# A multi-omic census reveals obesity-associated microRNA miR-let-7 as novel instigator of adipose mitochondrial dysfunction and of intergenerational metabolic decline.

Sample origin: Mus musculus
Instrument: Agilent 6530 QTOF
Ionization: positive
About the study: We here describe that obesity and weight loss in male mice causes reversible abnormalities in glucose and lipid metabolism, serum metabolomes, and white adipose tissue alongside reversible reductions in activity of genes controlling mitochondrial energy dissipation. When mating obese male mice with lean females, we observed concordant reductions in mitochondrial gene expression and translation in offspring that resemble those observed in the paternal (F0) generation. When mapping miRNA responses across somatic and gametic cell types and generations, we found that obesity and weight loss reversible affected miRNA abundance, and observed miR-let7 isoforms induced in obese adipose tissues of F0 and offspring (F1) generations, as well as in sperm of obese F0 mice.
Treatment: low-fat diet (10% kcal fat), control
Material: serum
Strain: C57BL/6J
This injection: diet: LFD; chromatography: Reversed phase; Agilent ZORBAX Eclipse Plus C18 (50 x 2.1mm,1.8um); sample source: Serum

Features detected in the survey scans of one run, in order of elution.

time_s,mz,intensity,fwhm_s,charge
129,369.014,7.2e2,3,-
129,404.128,2.8e3,5,-
129,127.041,8.3e2,2,-
129,142.962,8.2e2,8,-
129,194.118,7.3e2,9,-
129,374.169,6.7e2,3,-
129,537.171,1.4e3,2,-
129,162.110,8.7e2,5,-
129,130.965,8.3e2,8,-
129,309.047,6.9e2,2,-
130,215.138,1.1e3,3,-
130,130.046,1.1e3,5,-
130,162.113,1.0e3,6,-
130,389.133,8.8e2,4,-
130,408.149,3.3e3,4,-
130,159.022,1.5e3,4,-
130,241.152,8.6e2,9,-
130,374.164,7.1e2,3,-
130,183.985,7.0e2,7,-
130,419.320,6.8e2,2,-
130,175.118,6.6e2,8,-
131,308.048,1.0e3,4,-
131,234.134,1.2e3,4,-
131,154.970,9.7e2,3,-
131,146.075,8.8e2,3,-
131,184.985,8.6e2,16,-
132,164.074,2.1e3,3,-
132,223.989,1.0e3,12,-
132,186.075,9.3e2,17,-
132,119.090,7.3e2,2,-
132,156.048,1.5e3,4,-
132,147.068,1.2e3,2,-
132,128.069,9.1e2,5,-
132,207.986,7.5e2,9,-
133,224.128,9.3e2,5,-
133,124.088,8.8e2,10,-
133,326.090,8.3e2,2,-
133,136.052,2.8e3,16,-
133,441.296,7.2e2,11,-
133,263.075,7.8e2,6,-
134,121.139,4.0e3,5,-
134,203.054,1.9e3,7,-
134,175.015,1.2e3,3,-
134,90.008,7.1e2,10,-
134,149.018,2.6e3,3,-
134,233.062,1.1e3,3,-
134,225.001,1.0e3,3,-
135,167.013,1.5e3,10,-
135,216.047,1.5e3,3,-
135,197.998,8.7e2,10,-
135,69.033,7.6e2,5,-
135,188.049,1.5e3,2,-
135,263.078,8.4e2,6,-
135,189.007,1.0e3,2,-
135,142.963,1.0e3,6,-
136,127.038,1.6e3,4,-
136,139.963,1.2e3,11,-
136,147.109,7.6e2,3,-
136,222.080,3.4e3,2,-
136,924.016,1.8e3,13,-
136,85.029,1.1e3,5,-
137,240.121,1.7e3,3,-
137,156.042,1.1e3,2,-
137,181.989,9.0e2,8,-
137,132.192,7.9e2,4,-
137,174.955,7.6e2,11,-
138,142.960,1.2e3,19,-
138,260.148,7.6e2,3,-
138,127.041,7.0e2,2,-
138,263.078,8.2e2,5,-
138,159.967,8.1e2,6,-
139,158.965,3.0e3,5,-
139,130.045,1.2e3,10,-
139,139.967,8.4e2,4,-
139,183.987,7.8e2,10,-
139,135.101,2.6e3,3,-
139,157.084,2.1e3,2,-
139,117.091,1.1e3,3,-
139,235.023,8.7e2,2,-
139,72.938,7.2e2,20,-
140,154.972,9.5e2,3,-
140,144.057,8.4e2,2,-
140,370.158,2.2e3,3,-
140,68.994,9.5e2,6,-
140,130.967,9.5e2,17,-
141,151.035,1.1e3,16,-
141,162.112,8.8e2,14,-
141,203.072,1.8e3,3,-
141,154.968,1.2e3,3,-
142,464.082,3.4e3,5,1
142,147.077,1.2e3,10,-
142,178.123,1.5e3,8,-
142,144.100,1.2e3,3,-
142,139.965,1.1e3,7,-
142,146.075,9.3e2,7,-
142,104.105,7.4e2,4,-
142,291.071,7.0e2,7,-
142,124.088,8.3e2,8,-
143,274.126,2.6e3,3,-
143,216.045,1.4e3,3,-
